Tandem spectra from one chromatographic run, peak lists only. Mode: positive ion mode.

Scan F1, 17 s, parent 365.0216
Vs, over 70%: 110.046. S, 30 to 70%: 176.030; 195.069; 254.104; 365.022. M, 10 to 30%: 111.048; 140.037; 141.040; 166.023; 178.092; 181.028; 196.071; 203.004; 213.959; 233.033; 234.070; 251.091; 252.092; 255.101. W, up to 10%: 93.027; 111.033; 125.046; 167.082; 183.042; 192.007; 199.952; 214.004; 235.065.

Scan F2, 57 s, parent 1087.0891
Vs, over 70%: 922.009. M, 10 to 30%: 120.082; 166.085; 923.016. W, up to 10%: 147.109; 167.090; 207.087; 318.158; 331.239; 350.118; 397.168; 430.181; 452.222; 716.212; 924.025.

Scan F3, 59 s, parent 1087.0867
Vs, over 70%: 922.009. M, 10 to 30%: 166.087; 923.008. W, up to 10%: 103.056; 168.093; 188.077; 365.120; 465.304; 473.314; 921.690; 922.145; 924.033.

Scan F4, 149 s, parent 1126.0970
Vs, over 70%: 188.072; 205.098. M, 10 to 30%: 189.070; 203.052; 261.004; 922.016; 923.032. W, up to 10%: 143.072; 144.082; 171.060; 178.850; 203.138; 206.098; 261.138; 300.273; 344.190; 477.220; 516.164; 518.090; 524.212; 608.021; 633.272; 634.038; 672.157; 683.309; 694.239; 705.293; 944.981.

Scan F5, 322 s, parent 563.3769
Vs, over 70%: 563.373. M, 10 to 30%: 115.076; 116.068; 126.051; 150.099; 156.081; 174.131; 183.148; 237.138; 245.012; 266.161; 268.817; 274.021; 299.983; 301.027; 319.923; 334.125; 350.156; 353.012; 360.193; 375.211; 386.903; 413.043; 457.686; 509.972; 522.956; 555.225; 561.331.

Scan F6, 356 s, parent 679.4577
Vs, over 70%: 679.457. M, 10 to 30%: 120.079. W, up to 10%: 110.073; 115.038; 116.070; 117.095; 131.000; 153.009; 160.112; 251.110; 260.114; 295.028; 318.945; 324.676; 364.434; 371.987; 388.241; 407.707; 412.316; 432.039; 433.946; 475.292; 479.867; 494.928; 495.260; 502.132; 539.250; 676.139.

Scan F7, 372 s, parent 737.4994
Vs, over 70%: 737.505. S, 30 to 70%: 437.188. M, 10 to 30%: 115.072; 158.124; 169.018; 257.106; 397.338; 439.187; 453.163; 623.266; 656.024; 722.917. W, up to 10%: 177.012; 184.066; 252.761; 270.210; 287.167; 369.259; 388.872; 394.025; 408.314; 428.202; 438.192; 517.076; 565.029; 570.923; 608.956; 666.929.

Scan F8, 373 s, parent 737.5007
Vs, over 70%: 737.503. S, 30 to 70%: 437.192. M, 10 to 30%: 116.036; 139.030; 176.069; 199.179; 206.024; 234.132; 239.969; 270.168; 288.945; 379.304; 438.209; 471.167; 499.148; 534.843; 553.002; 581.110; 583.326; 644.015; 663.889; 706.369. W, up to 10%: 175.130; 208.971; 239.070; 426.316; 695.097; 735.317.

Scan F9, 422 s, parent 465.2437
Vs, over 70%: 465.246. M, 10 to 30%: 89.081; 104.978; 149.071; 187.214; 199.109; 227.968; 237.922; 242.934; 281.175; 333.185; 353.042; 417.228; 422.103; 427.034. W, up to 10%: 99.986; 110.071; 129.061; 149.010; 159.065; 222.930; 223.048; 261.039; 302.945; 319.059; 333.929; 355.219; 356.411.

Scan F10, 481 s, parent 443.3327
Vs, over 70%: 443.332. M, 10 to 30%: 99.061; 140.063; 353.684; 428.300; 441.342. W, up to 10%: 93.055; 127.095; 151.087; 176.069; 185.049; 195.118; 196.980; 198.204; 206.912; 206.966; 277.089; 292.061; 296.981; 311.298; 335.227; 341.226; 357.143; 385.196; 388.417; 400.300; 440.410; 441.412.

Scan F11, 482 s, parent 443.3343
Vs, over 70%: 443.332. M, 10 to 30%: 152.049; 175.026; 200.863; 223.054; 240.986; 251.126; 309.145; 435.269. W, up to 10%: 155.984; 245.077; 279.195; 323.166; 331.000; 340.320; 353.284; 370.271; 372.183; 385.273; 425.023; 428.345.

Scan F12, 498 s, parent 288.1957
Vs, over 70%: 175.064; 288.198. M, 10 to 30%: 94.017; 105.051; 115.894; 118.066; 133.051; 136.088; 146.061; 147.068; 156.006; 158.063; 167.076; 174.055; 176.067; 186.056; 188.072; 189.075; 193.071; 200.068; 202.094; 286.179. W, up to 10%: 104.051; 129.097; 143.841; 187.068; 199.090; 214.091.

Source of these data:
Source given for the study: Homo sapiens
Instrument: maXis
Preparation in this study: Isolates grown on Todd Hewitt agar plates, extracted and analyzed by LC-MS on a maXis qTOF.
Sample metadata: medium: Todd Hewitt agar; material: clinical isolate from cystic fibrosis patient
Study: CF Strains Todd Hewitt Agar
